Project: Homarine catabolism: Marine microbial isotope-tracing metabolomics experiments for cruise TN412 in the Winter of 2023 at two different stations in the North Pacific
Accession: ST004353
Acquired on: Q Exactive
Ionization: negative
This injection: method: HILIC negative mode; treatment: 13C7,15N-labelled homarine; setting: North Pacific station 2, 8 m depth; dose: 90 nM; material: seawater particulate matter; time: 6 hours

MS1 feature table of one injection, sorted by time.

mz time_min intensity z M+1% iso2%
215.074 24.35 1.6e5 - - -
114.985 24.35 1.3e5 - - -
121.003 24.35 1.1e5 - - -
90.019 24.35 1.1e5 - - -
149.054 24.35 1.0e5 - - -
218.068 24.35 8.4e4 - - -
112.022 24.35 6.5e4 - - -
93.033 24.37 2.8e5 - - -
102.019 24.37 2.2e5 - - -
247.931 24.37 2.1e5 - - -
248.927 24.37 1.9e5 - - -
96.019 24.37 1.5e5 - - -
115.050 24.37 1.3e5 - - -
353.896 24.37 8.4e4 - - -
184.072 24.37 6.9e4 - - -
262.908 24.38 3.7e5 - - -
182.955 24.38 2.3e5 - - -
203.057 24.38 1.7e5 - - -
123.030 24.38 1.7e5 - - -
196.935 24.38 1.3e5 - - -
146.071 24.38 1.3e5 - - -
190.062 24.38 1.2e5 - - -
168.077 24.38 1.1e5 - - -
135.067 24.38 1.1e5 - - -
537.821 24.38 9.8e4 - - -
168.961 24.38 9.1e4 - - -
61.027 24.38 8.7e4 - - -
203.093 24.38 8.5e4 - - -
148.014 24.38 8.3e4 - - -
147.056 24.38 8.1e4 - - -
87.019 24.40 2.2e5 - - -
434.844 24.40 2.2e5 - - -
194.057 24.40 2.1e5 - - -
109.003 24.40 1.9e5 - - -
137.054 24.40 1.6e5 - - -
122.024 24.40 1.3e5 - - -
124.039 24.40 1.3e5 - - -
64.018 24.40 1.2e5 - - -
141.066 24.40 1.2e5 - - -
217.073 24.40 1.1e5 - - -
557.816 24.40 9.8e4 - - -
61.988 24.40 9.8e4 - - -
93.028 24.40 8.1e4 - - -
328.880 24.41 3.6e5 - - -
100.039 24.41 3.3e5 - - -
156.041 24.41 1.6e5 - - -
188.057 24.41 1.5e5 - - -
128.034 24.41 1.5e5 - - -
107.037 24.41 1.2e5 - - -
138.019 24.41 1.1e5 - - -
135.038 24.41 1.1e5 - - -
96.027 24.41 9.5e4 - - -
83.000 24.41 8.6e4 - - -
311.892 24.43 3.5e5 - - -
337.889 24.43 2.4e5 - - -
470.838 24.43 1.5e5 - - -
354.892 24.43 1.1e5 - - -
524.831 24.45 3.2e5 - - -
378.874 24.45 2.8e5 - - -
394.851 24.45 2.7e5 - - -
135.055 24.45 2.4e5 - - -
71.013 24.45 1.9e5 - - -
443.853 24.45 1.8e5 - - -
143.107 24.45 1.5e5 - - -
80.013 24.45 9.7e4 - - -
390.372 24.46 3.0e5 - - -
136.014 24.46 1.5e5 - - -
167.057 24.46 1.4e5 - - -
313.903 24.46 1.4e5 - - -
165.041 24.48 1.9e5 - - -
88.003 24.48 1.6e5 - - -
157.123 24.48 1.4e5 - - -
94.040 24.48 1.4e5 - - -
357.386 24.49 4.3e5 2 60 -
516.333 24.49 2.3e5 - - -
292.912 24.49 2.2e5 - - -
576.803 24.49 2.1e5 - - -
199.955 24.49 1.5e5 - - -
115.075 24.51 3.1e5 - - -
213.073 24.51 1.9e5 - - -
602.802 24.51 1.8e5 - - -
676.110 24.51 1.7e5 - - -
500.815 24.51 1.6e5 - - -
314.918 24.51 1.3e5 - - -
209.068 24.51 9.7e4 - - -
89.013 24.52 3.3e5 - - -
168.041 24.52 3.0e5 - - -
176.046 24.52 2.9e5 - - -
137.046 24.52 2.7e5 - - -
193.073 24.52 2.6e5 - - -
151.062 24.52 2.5e5 - - -
127.014 24.52 2.5e5 - - -
116.034 24.52 2.4e5 - - -
177.041 24.52 2.3e5 - - -
158.035 24.52 2.0e5 - - -
159.030 24.52 1.8e5 - - -
132.019 24.52 1.7e5 - - -
117.020 24.52 1.7e5 - - -
99.055 24.52 1.6e5 - - -
89.023 24.52 1.2e5 - - -
67.029 24.54 3.9e5 - - -
116.024 24.54 3.6e5 - - -
84.027 24.54 2.8e5 - - -
79.029 24.54 2.7e5 - - -
337.390 24.54 2.6e5 - - -
115.014 24.54 2.6e5 - - -
104.024 24.54 2.6e5 - - -
516.832 24.54 2.4e5 - - -
376.882 24.54 2.0e5 - - -
304.902 24.54 2.0e5 - - -
115.039 24.54 1.3e5 - - -
61.001 24.55 3.4e5 - - -
153.030 24.55 3.1e5 - - -
129.030 24.55 2.9e5 - - -
182.056 24.55 2.9e5 - - -
205.073 24.55 2.5e5 - - -
126.019 24.55 2.4e5 - - -
202.073 24.55 2.1e5 - - -
217.073 24.55 1.4e5 - - -
143.045 24.58 2.6e5 - - -
458.859 24.58 2.0e5 - - -
719.431 24.60 1.7e5 - - -
115.050 24.60 1.6e5 - - -
410.867 24.62 4.1e5 - - -
468.856 24.62 4.0e5 - - -
149.035 24.62 3.0e5 - - -
101.035 24.63 3.1e5 - - -
609.789 24.63 3.0e5 - - -
237.932 24.63 2.5e5 - - -
313.918 24.63 2.4e5 - - -
569.315 24.63 2.3e5 - - -
71.013 24.63 2.0e5 - - -
226.912 24.63 1.9e5 - - -
154.061 24.65 3.4e5 - - -
811.761 24.65 3.4e5 - - -
402.884 24.65 3.0e5 - - -
761.254 24.65 1.8e5 - - -
454.853 24.66 4.1e5 - - -
710.118 24.66 3.9e5 - - -
462.868 24.66 3.3e5 - - -
739.429 24.66 3.1e5 3 183 -
101.023 24.66 2.1e5 - - -
375.376 24.66 2.0e5 - - -
183.983 24.67 3.6e5 - - -
833.741 24.67 3.6e5 - - -
443.354 24.67 3.4e5 - - -
349.883 24.67 3.3e5 - - -
402.372 24.67 3.0e5 - - -
485.854 24.67 2.1e5 - - -
123.787 24.67 1.7e5 - - -
814.233 24.67 1.7e5 - - -
676.111 24.69 4.1e5 - - -
395.372 24.69 2.3e5 - - -
738.112 24.71 3.3e5 - - -
191.057 24.71 3.2e5 - - -
652.817 24.71 2.9e5 - - -
463.849 24.71 2.6e5 - - -
177.078 24.71 2.3e5 - - -
825.394 24.71 2.2e5 - - -
727.759 24.72 2.9e5 - - -
87.008 24.72 2.8e5 - - -
101.988 24.72 2.6e5 - - -
803.741 24.72 2.0e5 - - -
139.014 24.72 2.0e5 - - -
335.398 24.72 1.9e5 - - -
168.972 24.72 1.9e5 - - -
310.936 24.72 1.7e5 - - -
855.725 24.73 4.4e5 - - -
897.704 24.73 4.0e5 - - -
878.209 24.73 3.5e5 - - -
800.771 24.73 3.4e5 - - -
697.107 24.73 3.3e5 - - -
795.412 24.73 3.3e5 - - -
838.392 24.73 3.2e5 - - -
732.760 24.73 3.0e5 - - -
761.751 24.73 2.8e5 - - -
87.019 24.73 2.1e5 - - -
104.024 24.73 2.0e5 - - -
270.943 24.73 1.5e5 - - -
704.106 24.75 4.1e5 - - -
702.792 24.75 4.0e5 - - -
515.851 24.75 3.9e5 - - -
773.434 24.75 3.7e5 - - -
789.739 24.75 3.7e5 3 81 -
527.831 24.75 3.6e5 - - -
377.902 24.75 3.1e5 - - -
789.778 24.75 2.6e5 - - -
822.753 24.75 2.6e5 - - -
213.073 24.75 2.1e5 - - -
845.226 24.77 3.8e5 - - -
817.397 24.77 3.8e5 - - -
758.783 24.77 3.4e5 - - -
825.060 24.77 2.8e5 - - -
81.990 24.77 2.5e5 - - -
417.895 24.77 2.0e5 - - -
736.798 24.78 3.3e5 - - -
155.964 24.78 2.9e5 - - -
96.056 24.78 1.8e5 - - -
145.978 24.80 3.9e5 - - -
682.124 24.80 3.3e5 - - -
